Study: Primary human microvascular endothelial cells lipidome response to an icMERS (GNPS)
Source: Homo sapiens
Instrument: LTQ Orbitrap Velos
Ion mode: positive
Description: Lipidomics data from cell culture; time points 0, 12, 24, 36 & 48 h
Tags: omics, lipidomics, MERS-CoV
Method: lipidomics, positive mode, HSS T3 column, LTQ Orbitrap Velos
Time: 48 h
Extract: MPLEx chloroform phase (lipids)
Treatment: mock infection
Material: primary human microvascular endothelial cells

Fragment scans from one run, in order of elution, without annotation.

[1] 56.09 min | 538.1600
{147.0649=23%; 149.0442=75%; 281.0500=86%; 282.0504=38%; 283.0472=100%; 299.0604=66%; 300.0607=28%; 301.0578=70%; 346.9723=23%; 417.0332=94%}

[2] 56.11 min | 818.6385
{184.0006=98%; 552.4301=10%; 605.5057=2%; 631.5512=3%; 632.6296=4%; 633.5796=30%; 677.5620=100%; 758.6419=4%; 759.5643=18%; 760.6130=23%}

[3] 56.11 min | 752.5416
{362.3400=23%; 364.2673=41%; 365.2801=55%; 366.2684=29%; 388.3017=25%; 390.2634=65%; 391.2549=100%; 392.2772=52%; 611.5433=23%; 734.5627=51%}

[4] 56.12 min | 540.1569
{149.0443=58%; 151.0411=46%; 281.0505=29%; 282.0507=28%; 283.0474=100%; 284.0478=32%; 285.0445=35%; 301.0580=83%; 303.0555=30%; 419.0310=64%}

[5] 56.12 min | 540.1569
{282.1205=2%; 283.0326=6%; 285.0264=3%; 300.8479=3%; 506.2019=3%; 507.1286=34%; 523.0836=100%; 523.7866=2%}

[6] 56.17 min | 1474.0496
{583.7737=43%; 706.5770=38%; 707.7322=58%; 724.7384=59%; 725.7463=39%; 751.6110=100%; 768.6873=77%; 782.6362=40%; 973.7467=59%; 1180.0679=33%}

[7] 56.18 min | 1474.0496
{361.3149=20%; 364.4025=16%; 390.2766=13%; 609.4788=17%; 706.6431=47%; 714.3289=13%; 724.5278=74%; 750.6193=100%; 768.7145=43%; 972.7238=34%}

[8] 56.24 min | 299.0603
{199.1837=57%; 215.7539=12%; 252.9321=15%; 263.3088=17%; 281.2355=100%}

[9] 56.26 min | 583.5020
{203.2414=8%; 269.2265=17%; 277.3382=8%; 279.2707=79%; 285.2500=10%; 369.3558=12%; 491.4995=15%; 509.5057=8%; 527.3890=100%; 565.5361=37%}

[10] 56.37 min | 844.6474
{184.0523=21%; 657.8033=5%; 658.6828=8%; 659.6987=100%; 703.7186=11%; 784.6505=2%; 785.6749=7%; 786.7878=26%; 826.8578=4%}

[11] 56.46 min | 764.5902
{124.9998=5%; 184.0726=100%; 185.0761=42%; 186.0769=42%; 187.0810=8%; 237.7427=2%; 619.0380=2%}

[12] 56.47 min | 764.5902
{184.0684=100%; 185.0775=46%; 186.0846=51%; 187.0747=13%; 378.3895=5%; 379.3854=5%; 404.3731=6%; 609.6552=5%; 623.6141=5%; 746.6993=7%}

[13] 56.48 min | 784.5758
{184.0754=100%; 185.0361=5%; 600.5325=8%; 601.5156=5%; 723.6219=6%; 724.5400=69%; 725.5078=36%; 766.6636=5%}

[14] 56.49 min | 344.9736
{106.0342=10%; 165.1006=11%; 203.2275=24%; 219.2364=15%; 247.1965=14%; 275.2894=20%; 299.2019=12%; 326.3597=26%; 327.2318=100%; 328.8270=36%}

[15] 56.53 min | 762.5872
{184.0482=100%; 185.0699=31%; 186.0658=11%; 378.3657=5%}

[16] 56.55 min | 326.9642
{311.9400=1%; 326.9646=100%}

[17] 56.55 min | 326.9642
{251.0290=100%; 309.2185=53%}

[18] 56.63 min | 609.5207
{269.1922=33%; 279.3008=68%; 285.2424=30%; 287.2901=19%; 305.3303=91%; 355.0978=28%; 517.5660=31%; 553.4179=92%; 591.6992=100%; 592.6427=35%}

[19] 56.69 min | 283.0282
{91.9031=6%; 266.0186=44%; 267.0156=100%; 268.0165=14%; 268.9944=23%}

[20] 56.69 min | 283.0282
{171.0869=8%; 185.1167=14%; 213.2607=10%; 237.2108=9%; 241.1765=7%; 247.2156=21%; 248.3034=8%; 265.3248=100%; 266.2638=17%; 268.2699=10%}

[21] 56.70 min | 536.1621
{147.0651=15%; 149.0443=47%; 221.0836=14%; 281.0501=100%; 299.0607=70%; 326.9645=13%; 341.0164=15%; 344.9753=15%; 359.0272=12%; 415.0352=52%}

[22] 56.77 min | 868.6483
{311.3093=4%; 369.3648=8%; 504.4537=4%; 586.4050=2%; 682.8632=3%; 683.7112=100%; 808.6715=3%; 810.7335=25%; 850.9656=3%; 851.8196=12%}

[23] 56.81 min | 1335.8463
{628.8421=19%; 786.6937=100%; 795.7667=34%; 798.6537=27%; 810.7190=57%; 811.6367=31%; 812.6119=54%; 1114.8713=22%; 1257.3080=28%; 1318.1661=82%}

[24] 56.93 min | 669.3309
{277.3252=11%; 295.2895=83%; 340.0167=27%; 650.6868=4%; 652.2366=100%}

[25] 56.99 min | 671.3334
{279.3001=2%; 295.3091=37%; 296.2864=14%; 297.3609=13%; 339.9878=9%; 341.1307=4%; 342.0682=13%; 652.0026=3%; 654.1238=100%; 654.8906=2%}

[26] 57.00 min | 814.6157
{184.0823=100%; 185.0437=24%; 186.0596=10%; 629.6522=2%; 673.5569=10%; 771.5182=13%}

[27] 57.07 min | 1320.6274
{612.7839=12%; 628.8322=26%; 629.7764=36%; 630.6309=19%; 810.7343=100%; 811.7930=65%; 953.8383=16%; 955.9118=24%; 1116.8492=29%; 1117.8779=47%}

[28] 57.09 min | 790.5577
{124.9991=4%; 127.0035=2%; 184.0727=100%; 185.0762=35%; 186.0770=34%; 187.0807=9%; 649.5139=4%}

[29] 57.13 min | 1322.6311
{774.6777=21%; 785.4956=17%; 786.7745=14%; 787.7679=28%; 810.7905=78%; 811.7931=88%; 812.7269=100%; 813.6727=90%; 1177.2728=21%; 1305.0035=22%}

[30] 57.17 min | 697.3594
{283.3179=57%; 323.3479=43%; 424.4165=14%; 573.5430=21%; 599.5554=27%; 641.6748=51%; 661.7228=13%; 678.8221=17%; 679.7050=100%; 680.5536=71%}

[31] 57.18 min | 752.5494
{364.3135=17%; 365.2702=21%; 366.2655=10%; 388.2969=7%; 389.3360=7%; 390.3216=17%; 391.3091=13%; 392.3054=13%; 611.5636=100%; 734.6307=17%}

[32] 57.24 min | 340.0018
{91.0080=5%; 104.0158=4%; 105.0237=4%; 121.0187=6%; 130.9910=59%; 196.9827=14%; 218.9843=6%; 230.0201=5%; 276.0419=58%; 340.0038=100%}

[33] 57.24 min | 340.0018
{104.0987=8%; 123.9934=5%; 131.0186=7%; 168.9753=4%; 218.9213=12%; 262.9890=26%; 276.0999=100%; 283.0851=7%; 321.3045=4%; 322.3083=11%}

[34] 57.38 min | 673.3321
{295.2906=19%; 296.3310=27%; 342.0354=12%; 343.0164=10%; 615.7532=7%; 616.6814=4%; 637.7025=6%; 654.7202=17%; 655.6876=64%; 656.3704=100%}

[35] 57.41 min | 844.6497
{109.1005=3%; 121.1013=2%; 124.9994=4%; 184.0727=100%; 281.2465=53%; 309.2776=63%; 659.5941=18%}

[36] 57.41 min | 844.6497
{184.0175=4%; 281.2284=12%; 309.2629=15%; 657.5665=2%; 658.7266=5%; 659.6338=100%; 660.2493=2%; 703.5807=11%; 786.6674=12%}

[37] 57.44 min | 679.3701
{305.3128=8%; 322.0268=64%; 323.3340=43%; 567.3938=3%; 622.5250=3%; 623.4980=18%; 660.9100=8%; 662.2742=100%}

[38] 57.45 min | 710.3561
{266.2852=46%; 267.3158=26%; 283.2823=94%; 311.3160=22%; 653.6147=81%; 654.6024=100%; 675.4757=26%; 692.0015=34%; 692.7954=61%; 693.6436=32%}

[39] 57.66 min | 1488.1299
{603.5558=45%; 718.6825=45%; 719.7593=16%; 720.6352=100%; 744.6929=87%; 768.6554=65%; 769.7046=17%; 770.6215=67%; 782.6267=13%; 784.8645=12%}

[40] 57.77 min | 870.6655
{184.0616=21%; 307.3058=14%; 309.2946=21%; 311.3069=5%; 684.6810=5%; 685.6730=100%; 729.6651=37%; 811.5113=6%; 812.7018=35%; 852.8681=7%}

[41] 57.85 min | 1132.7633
{610.6313=5%; 628.6781=66%; 646.7581=13%; 720.7693=8%; 721.7415=10%; 790.7929=8%; 808.9451=5%; 952.8232=20%; 970.8022=20%; 1114.8673=100%}

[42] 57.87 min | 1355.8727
{666.6506=27%; 720.6907=83%; 746.6629=66%; 774.6357=100%; 775.6478=24%; 786.6976=29%; 787.6674=53%; 788.5997=34%; 800.6528=41%; 1152.8938=29%}

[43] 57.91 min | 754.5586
{363.3834=4%; 364.3196=72%; 365.2668=100%; 366.2798=50%; 389.3712=20%; 390.3493=52%; 391.3239=46%; 392.3850=11%; 613.5894=38%; 736.6237=39%}

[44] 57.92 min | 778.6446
{387.3149=13%; 388.3400=21%; 389.3460=22%; 390.3390=69%; 391.3182=56%; 392.3035=41%; 393.3922=8%; 637.6085=100%; 720.6184=8%; 760.6626=29%}

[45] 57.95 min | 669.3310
{277.3271=7%; 295.2599=60%; 339.9910=20%; 613.5835=6%; 650.8129=9%; 652.2081=100%}

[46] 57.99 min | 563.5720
{123.0972=23%; 125.0885=23%; 137.1004=22%; 151.1460=43%; 193.2010=46%; 293.1550=41%; 507.4482=51%; 527.5168=46%; 545.5524=100%; 546.4945=27%}

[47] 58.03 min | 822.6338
{184.0376=100%; 185.0226=4%; 639.6069=9%; 679.6175=2%; 680.7429=3%; 681.6843=27%; 763.6177=50%}

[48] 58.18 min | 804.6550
{91.0535=3%; 93.0690=2%; 95.0851=4%; 104.1065=2%; 124.9994=9%; 146.9814=2%; 184.0728=100%; 185.0764=30%; 186.0771=30%; 187.0807=5%}

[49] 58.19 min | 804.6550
{184.1165=11%; 418.3548=9%; 419.3939=8%; 444.4523=13%; 619.6357=100%; 663.6617=52%; 745.5447=12%; 746.6806=26%; 761.6707=7%; 786.6422=15%}

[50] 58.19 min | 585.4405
{296.3300=100%; 299.3172=40%; 468.4765=39%; 473.3159=74%; 482.4909=43%; 496.5076=40%; 529.3782=94%; 566.5853=49%; 567.5885=44%; 585.4401=71%}

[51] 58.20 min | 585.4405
{296.3447=14%; 454.5121=5%; 468.5357=7%; 473.3545=7%; 482.5490=6%; 496.5728=6%; 510.5930=6%; 529.4018=100%; 566.6629=32%; 567.6487=24%}

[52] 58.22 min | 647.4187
{423.1704=8%; 479.2324=42%; 535.2950=83%; 591.3575=100%; 647.4198=65%}

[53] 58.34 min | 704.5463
{184.0728=91%; 227.1998=100%; 255.2312=23%; 311.2932=98%; 313.2726=39%; 314.2759=56%; 315.2787=31%; 339.2880=56%; 340.2916=99%; 341.2946=60%}

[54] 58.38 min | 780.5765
{389.3937=17%; 390.4087=92%; 391.3177=100%; 392.2725=44%; 393.2890=2%; 394.2976=3%; 395.3173=2%; 639.6157=15%; 761.7305=5%; 762.6406=26%}

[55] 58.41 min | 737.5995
{198.1365=11%; 283.2925=9%; 316.3151=11%; 337.3304=8%; 340.3450=100%; 366.3576=8%; 422.4050=10%; 481.3780=88%; 540.4662=34%; 662.5757=70%}

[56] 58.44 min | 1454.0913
{364.2661=21%; 389.3468=12%; 390.2752=8%; 561.5171=6%; 611.6326=9%; 702.5544=29%; 734.6917=5%; 752.6031=100%; 924.8109=10%; 974.9858=9%}

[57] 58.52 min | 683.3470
{291.2516=11%; 309.2476=69%; 339.9742=20%; 376.2758=2%; 537.6271=3%; 552.7380=2%; 627.5010=21%; 664.5298=6%; 666.1515=100%}

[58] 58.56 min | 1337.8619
{630.5987=42%; 770.7998=51%; 772.7711=100%; 786.6558=20%; 799.0340=11%; 800.7858=20%; 954.8651=18%; 1117.0262=30%; 1134.9034=20%; 1320.1212=67%}

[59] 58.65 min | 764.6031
{184.1040=100%; 185.0968=25%; 186.0757=10%; 378.3130=3%}

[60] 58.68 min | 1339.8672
{568.8388=7%; 631.8195=10%; 762.7842=8%; 772.7466=100%; 773.6912=24%; 774.8101=25%; 788.6849=58%; 973.5793=11%; 1118.6643=23%; 1321.9561=21%}

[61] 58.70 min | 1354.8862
{566.6541=17%; 567.7180=9%; 770.7488=2%; 771.6686=2%; 786.7499=8%; 788.5825=100%; 789.6227=70%; 815.6429=2%}

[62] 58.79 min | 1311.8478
{524.7823=4%; 566.7213=12%; 744.7377=5%; 746.7385=100%; 772.8209=26%; 788.6928=49%; 928.7396=8%; 971.7416=5%; 1091.0225=8%; 1293.9834=12%}

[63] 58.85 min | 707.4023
{184.1338=4%; 322.0200=33%; 333.3745=26%; 351.3459=100%; 566.6348=2%; 651.6436=3%; 662.5966=2%; 688.8198=5%; 689.8035=14%; 690.5125=54%}

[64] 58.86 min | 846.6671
{184.0561=32%; 526.4487=4%; 659.5480=3%; 660.6849=6%; 661.6639=38%; 705.6288=100%; 787.6995=12%; 788.7557=36%; 828.8648=3%; 829.8078=3%}

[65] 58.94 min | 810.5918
{184.0773=13%; 440.4888=12%; 441.4710=3%; 627.5508=15%; 751.5496=100%; 752.5150=5%}

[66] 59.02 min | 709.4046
{322.1791=22%; 323.1293=15%; 324.0719=24%; 333.3610=27%; 351.3735=84%; 353.4261=62%; 653.7241=31%; 690.4960=13%; 691.8461=44%; 692.5200=100%}

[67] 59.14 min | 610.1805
{149.0444=18%; 221.0837=36%; 239.0943=11%; 266.9982=16%; 281.0503=23%; 285.0088=30%; 299.0608=17%; 355.0690=100%; 400.9835=18%; 415.0356=11%}

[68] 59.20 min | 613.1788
{149.0444=28%; 221.0837=36%; 222.0839=23%; 264.2674=23%; 281.0501=21%; 287.0060=21%; 355.0692=38%; 356.0693=85%; 357.0664=97%; 358.0666=100%}

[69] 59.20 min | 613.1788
{264.2686=10%; 282.1668=6%; 355.0979=34%; 356.0844=77%; 357.0862=97%; 358.0903=100%; 374.1717=6%; 556.5500=5%; 580.0668=14%; 596.2018=10%}

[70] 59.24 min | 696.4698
{321.3207=13%; 322.3621=39%; 423.4199=13%; 425.4752=14%; 549.6166=22%; 640.5701=35%; 661.7754=16%; 677.8281=21%; 678.8958=100%; 679.5542=79%}

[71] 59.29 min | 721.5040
{184.0530=70%; 185.0480=10%; 186.1362=3%; 579.6306=12%; 580.5923=35%; 581.6142=100%; 663.5197=43%; 704.1481=3%; 705.0663=5%; 705.7068=8%}

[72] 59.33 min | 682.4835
{333.6938=6%; 372.3177=7%; 411.4303=10%; 425.2631=8%; 549.6075=18%; 610.8949=6%; 626.7361=16%; 647.6158=13%; 664.7765=45%; 665.6937=100%}

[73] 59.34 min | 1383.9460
{788.6666=53%; 799.8004=28%; 814.7196=97%; 815.7432=100%; 816.8735=77%; 819.0177=17%; 1092.5942=23%; 1125.9567=18%; 1214.3973=16%; 1356.4696=19%}

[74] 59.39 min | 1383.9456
{608.7925=12%; 624.8589=11%; 788.7755=12%; 820.7948=13%; 1020.8651=100%; 1021.9302=72%; 1183.0282=70%; 1183.9969=74%; 1297.0101=20%; 1298.5710=11%}

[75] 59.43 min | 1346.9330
{638.6672=10%; 639.7427=16%; 656.8358=33%; 657.6467=41%; 763.6292=16%; 981.2608=10%; 981.9503=34%; 1010.8877=23%; 1143.0454=13%; 1143.8885=100%}

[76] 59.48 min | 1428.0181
{724.5878=21%; 752.5363=28%; 762.8522=23%; 765.3772=21%; 788.7391=100%; 851.7753=16%; 931.7104=16%; 1062.9569=24%; 1286.8584=22%; 1357.0924=17%}

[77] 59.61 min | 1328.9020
{496.2911=26%; 497.3923=22%; 552.4210=20%; 553.3528=19%; 608.4480=42%; 609.4664=25%; 663.5320=38%; 664.5110=94%; 665.5093=100%; 666.5846=42%}

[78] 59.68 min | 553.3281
{440.2050=11%; 441.2083=19%; 496.2681=24%; 497.2705=100%; 553.3334=21%}

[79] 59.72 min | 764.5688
{184.0380=100%; 185.0990=18%; 186.1399=7%; 361.2947=7%; 404.4349=19%; 578.6903=8%; 579.6268=77%; 584.6353=7%; 663.6360=7%; 746.4764=6%}

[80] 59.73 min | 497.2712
{328.0802=1%; 383.1391=2%; 384.1431=9%; 385.1458=7%; 439.2017=4%; 440.2051=35%; 441.2082=43%; 497.2704=100%}

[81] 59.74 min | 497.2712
{384.2559=5%; 440.3165=100%; 441.1501=35%}

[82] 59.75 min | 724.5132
{311.3124=43%; 361.3653=31%; 364.2741=100%; 663.5496=12%; 664.5767=9%; 665.5391=31%; 667.5767=5%; 668.6013=5%; 706.6866=18%; 707.6716=5%}

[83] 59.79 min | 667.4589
{442.2087=12%; 443.2190=9%; 496.2602=9%; 497.2690=34%; 498.2744=100%; 499.2752=73%; 553.3369=9%; 554.3362=51%; 555.3387=55%; 611.3945=8%}

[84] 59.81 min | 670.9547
{251.1940=7%; 283.2625=64%; 284.2657=100%; 285.2688=44%; 307.7176=7%; 311.2931=57%; 312.2967=81%; 313.2998=49%; 331.3872=6%; 582.3017=6%}

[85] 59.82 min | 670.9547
{283.2842=56%; 284.2723=100%; 285.3391=31%; 397.0217=8%; 523.5210=17%; 614.5810=14%; 615.5476=11%; 652.5942=39%; 653.6105=27%; 654.5059=17%}

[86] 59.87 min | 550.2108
{149.0443=24%; 221.0836=100%; 225.0422=29%; 239.0942=29%; 264.2675=64%; 265.2709=70%; 281.0505=18%; 295.1020=37%; 299.0604=14%; 369.1206=23%}

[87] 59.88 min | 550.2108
{221.1266=30%; 239.1151=4%; 264.2896=8%; 265.3107=10%; 295.0988=16%; 369.1486=29%; 443.1058=21%; 517.1678=4%; 531.6735=18%; 533.0985=100%}

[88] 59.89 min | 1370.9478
{652.7656=5%; 727.6896=5%; 788.7656=100%; 789.7561=53%; 808.6638=6%; 819.1073=5%; 1008.7979=25%; 1089.1064=5%; 1169.9861=10%; 1170.8110=26%}

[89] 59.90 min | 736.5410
{184.0798=49%; 185.1100=13%; 227.2702=26%; 228.1734=27%; 294.3442=15%; 551.5219=16%; 595.6600=19%; 663.4377=100%; 718.7823=8%; 719.5993=10%}

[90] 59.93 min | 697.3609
{305.3212=9%; 306.3148=17%; 323.3534=44%; 324.3360=88%; 340.0111=30%; 341.1311=9%; 679.7972=11%; 680.5167=28%; 681.3232=100%}

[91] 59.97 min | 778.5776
{184.0558=2%; 294.3072=2%; 387.3130=32%; 390.3705=3%; 392.2887=100%; 392.9384=3%; 418.3001=5%; 637.5395=4%; 760.6075=17%}

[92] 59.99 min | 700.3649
{306.3294=10%; 323.3528=22%; 324.3398=56%; 325.3524=15%; 326.3852=10%; 339.9494=4%; 342.0189=16%; 343.0332=7%; 682.1746=17%; 683.3008=100%}

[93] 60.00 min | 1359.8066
{218.7592=15%; 388.1221=17%; 780.2047=14%; 959.6410=16%; 994.7112=100%; 995.7292=31%; 1156.7653=49%; 1164.0283=16%; 1189.8550=15%; 1231.4854=15%}

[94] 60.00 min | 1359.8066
{776.7584=12%; 789.7992=5%; 790.7670=7%; 979.2271=6%; 994.8104=100%; 995.7992=47%; 1156.8839=68%; 1157.9141=27%; 1342.0619=6%}

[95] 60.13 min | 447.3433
{83.1179=3%; 141.1528=85%; 149.0172=7%; 289.0880=100%; 307.1876=36%; 429.4903=5%}

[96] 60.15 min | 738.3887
{267.3143=44%; 311.2745=55%; 361.3967=23%; 378.3893=100%; 482.4938=45%; 665.6078=21%; 695.6151=66%; 719.9916=30%; 720.8169=84%; 721.7096=33%}

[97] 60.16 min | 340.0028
{91.0080=2%; 104.0158=3%; 105.0237=3%; 121.0186=3%; 130.9910=33%; 196.9824=9%; 218.9843=5%; 263.0106=2%; 276.0418=35%; 340.0036=100%}

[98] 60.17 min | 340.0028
{95.1322=4%; 104.0251=22%; 131.0352=9%; 169.0049=4%; 197.1188=6%; 219.0494=14%; 263.1003=17%; 276.0387=100%; 280.3075=6%; 304.3186=6%}

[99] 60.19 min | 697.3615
{323.3294=100%; 340.0176=23%; 679.0984=10%; 680.2985=89%; 680.9986=3%}

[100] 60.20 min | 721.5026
{184.0786=100%; 185.1050=13%; 483.4032=4%; 579.8590=4%; 580.5747=16%; 665.5214=13%; 668.6219=3%; 686.7216=3%; 703.5478=6%; 704.7725=11%}

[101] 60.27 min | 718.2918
{184.0648=100%; 365.3825=7%; 378.2728=13%; 379.3149=16%; 380.3843=8%; 393.3286=7%; 577.5439=94%; 662.5056=9%; 699.6298=31%; 700.6290=26%}

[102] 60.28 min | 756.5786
{95.0850=4%; 184.0729=10%; 363.2887=13%; 364.2888=23%; 365.2685=17%; 366.2657=8%; 391.3196=48%; 392.3227=100%; 393.3257=74%; 615.5687=16%}

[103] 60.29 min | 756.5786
{364.3441=85%; 365.2940=100%; 366.2601=46%; 391.4019=23%; 392.3613=53%; 393.3070=51%; 394.3065=13%; 615.5870=71%; 737.7387=6%; 738.6676=42%}

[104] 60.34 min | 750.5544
{184.1242=45%; 361.2900=30%; 364.2732=45%; 387.3674=20%; 390.3916=100%; 565.5965=14%; 607.6698=15%; 663.5255=82%; 689.7023=14%; 732.6862=25%}

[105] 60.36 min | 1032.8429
{152.0353=3%; 281.2438=7%; 294.8395=4%; 309.2774=25%; 337.3109=12%; 370.4032=100%; 575.0034=4%; 834.2225=4%; 848.6237=4%; 994.1617=4%}

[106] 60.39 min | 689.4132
{109.1009=3%; 184.0723=4%; 282.2429=3%; 427.2766=3%; 465.2552=3%; 495.2530=3%; 520.3039=3%; 521.3156=51%; 577.3783=100%; 633.4399=88%}

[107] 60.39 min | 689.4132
{577.3941=10%; 632.1406=2%; 633.4548=100%; 671.6601=10%}

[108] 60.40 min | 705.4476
{184.0728=100%; 185.0760=11%; 285.8707=5%; 383.1275=5%; 388.9826=4%; 397.3135=4%; 524.1249=4%; 536.4939=5%; 685.2090=4%; 705.4578=9%}

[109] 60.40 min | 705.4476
{184.1413=34%; 392.3722=20%; 393.3894=17%; 631.5551=14%; 645.7964=14%; 647.8472=11%; 669.7213=11%; 686.7034=19%; 687.6841=100%; 688.6913=12%}

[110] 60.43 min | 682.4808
{283.2299=33%; 297.2595=57%; 311.3011=100%; 312.3127=27%; 341.3794=14%; 342.4192=12%; 376.3568=13%; 396.4044=47%; 664.7259=91%; 665.6281=32%}

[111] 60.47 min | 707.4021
{184.0284=18%; 321.9597=74%; 333.3172=21%; 351.3044=71%; 651.5000=8%; 688.0510=3%; 688.9328=10%; 690.2537=100%}

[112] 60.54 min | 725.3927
{363.2928=18%; 364.2895=85%; 365.3325=19%; 366.3105=11%; 627.5911=11%; 669.6121=68%; 670.6570=48%; 707.7159=51%; 708.7278=100%; 709.7361=12%}

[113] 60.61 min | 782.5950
{364.3004=6%; 365.2780=7%; 390.3596=56%; 391.3455=88%; 392.3113=67%; 393.3222=23%; 418.3387=5%; 641.6011=100%; 723.5813=6%; 764.6884=27%}

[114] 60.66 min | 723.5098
{184.0728=100%; 185.0766=33%; 186.0768=24%; 340.0035=53%; 349.3470=10%; 371.0454=64%; 372.0491=53%; 373.0414=78%; 611.4235=10%; 667.4792=20%}

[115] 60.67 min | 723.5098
{184.0630=11%; 339.9999=13%; 371.0838=16%; 372.0778=12%; 373.0522=19%; 664.5069=19%; 667.5550=20%; 678.6108=8%; 704.9923=9%; 706.2901=100%}

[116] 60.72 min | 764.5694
{102.1272=40%; 124.9993=2%; 184.0728=100%; 185.0763=23%; 186.0770=9%; 292.3004=2%; 294.3138=2%; 295.3182=2%; 579.5283=2%}

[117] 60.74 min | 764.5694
{184.0200=55%; 185.0807=16%; 186.1697=5%; 294.3303=3%; 365.4066=3%; 579.6002=100%; 623.7042=5%; 721.6864=6%; 746.8451=6%; 747.7945=5%}

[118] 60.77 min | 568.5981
{267.3111=7%; 268.3203=7%; 300.3466=75%; 301.3217=7%; 532.6591=5%; 549.7736=22%; 550.6413=100%; 551.6114=16%}
